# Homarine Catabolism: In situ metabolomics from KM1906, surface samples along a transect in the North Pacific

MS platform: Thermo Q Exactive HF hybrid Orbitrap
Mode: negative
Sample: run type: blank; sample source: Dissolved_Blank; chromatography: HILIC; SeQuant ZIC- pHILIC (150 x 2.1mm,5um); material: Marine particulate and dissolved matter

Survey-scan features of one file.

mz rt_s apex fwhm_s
61.002 473 1.6e5 6
284.268 473 8.1e4 9
195.906 473 6.2e4 5
143.070 473 4.9e4 7
208.934 475 1.4e5 27
61.027 475 6.0e4 8
294.888 477 7.5e4 21
206.046 478 1.0e5 63
137.035 478 5.9e4 12
162.066 478 5.2e4 7
95.028 478 4.9e4 8
212.235 479 1.7e5 24
65.013 480 2.3e5 8
99.019 480 9.1e4 32
283.629 480 7.3e4 32
99.044 480 6.7e4 27
146.024 480 5.1e4 11
92.024 481 2.3e5 9
212.131 481 1.5e5 30
95.024 481 1.1e5 11
61.037 481 7.3e4 18
123.930 481 5.9e4 7
89.023 483 2.2e5 22
135.035 484 8.3e4 11
281.248 484 5.9e4 12
256.879 485 8.6e4 19
174.906 485 7.2e4 16
91.980 485 4.7e4 10
182.824 487 1.6e5 12
184.822 487 1.1e5 13
176.904 487 8.7e4 21
102.019 488 1.3e5 21
410.836 488 1.1e5 15
306.678 488 7.2e4 5
107.049 488 7.1e4 22
255.882 489 1.7e5 13
227.045 489 1.1e5 51
206.163 489 9.4e4 33
180.827 489 8.4e4 15
284.268 489 7.5e4 9
72.992 489 6.4e4 8
215.082 490 6.4e4 15
304.680 490 9.5e4 14
113.060 490 5.8e4 6
253.884 491 1.4e5 18
302.683 491 5.5e4 6
227.048 492 9.6e4 6
473.283 493 6.6e4 9
334.856 493 5.5e4 17
163.896 494 8.6e4 15
65.013 495 3.3e5 9
148.051 495 2.9e5 9
171.067 495 2.7e5 9
123.055 495 2.6e5 8
163.062 495 2.6e5 15
65.997 495 2.4e5 11
107.043 495 2.2e5 10
131.035 495 2.2e5 8
81.045 495 2.0e5 7
95.024 495 2.0e5 6
110.035 495 2.0e5 11
66.009 495 1.9e5 8
150.066 495 1.8e5 13
186.078 495 1.7e5 16
138.066 495 1.6e5 7
124.051 495 1.6e5 12
147.067 495 1.3e5 23
189.077 495 1.0e5 18
161.082 495 5.4e4 9
93.008 495 5.2e4 11
114.032 496 1.2e5 18
408.839 496 1.1e5 24
120.056 497 2.6e5 16
105.045 497 2.2e5 7
146.071 497 8.0e4 7
96.969 497 4.6e4 7
121.051 498 2.5e5 10
130.040 498 2.2e5 7
157.051 498 2.2e5 10
90.009 498 1.2e5 9
144.056 498 1.1e5 16
198.078 498 8.8e4 7
116.024 498 7.2e4 11
94.029 499 2.1e5 23
118.040 499 1.5e5 17
137.035 499 9.4e4 29
170.027 499 6.7e4 10
82.040 500 2.9e5 4
82.029 500 2.5e5 4
111.055 500 2.4e5 9
86.024 500 2.0e5 8
134.035 500 1.9e5 8
107.024 500 1.4e5 20
111.019 500 8.2e4 23
74.024 500 8.1e4 9
187.062 500 6.3e4 8
124.001 500 5.7e4 4
215.083 501 7.9e4 8
158.022 502 1.8e5 16
61.036 503 9.2e4 127
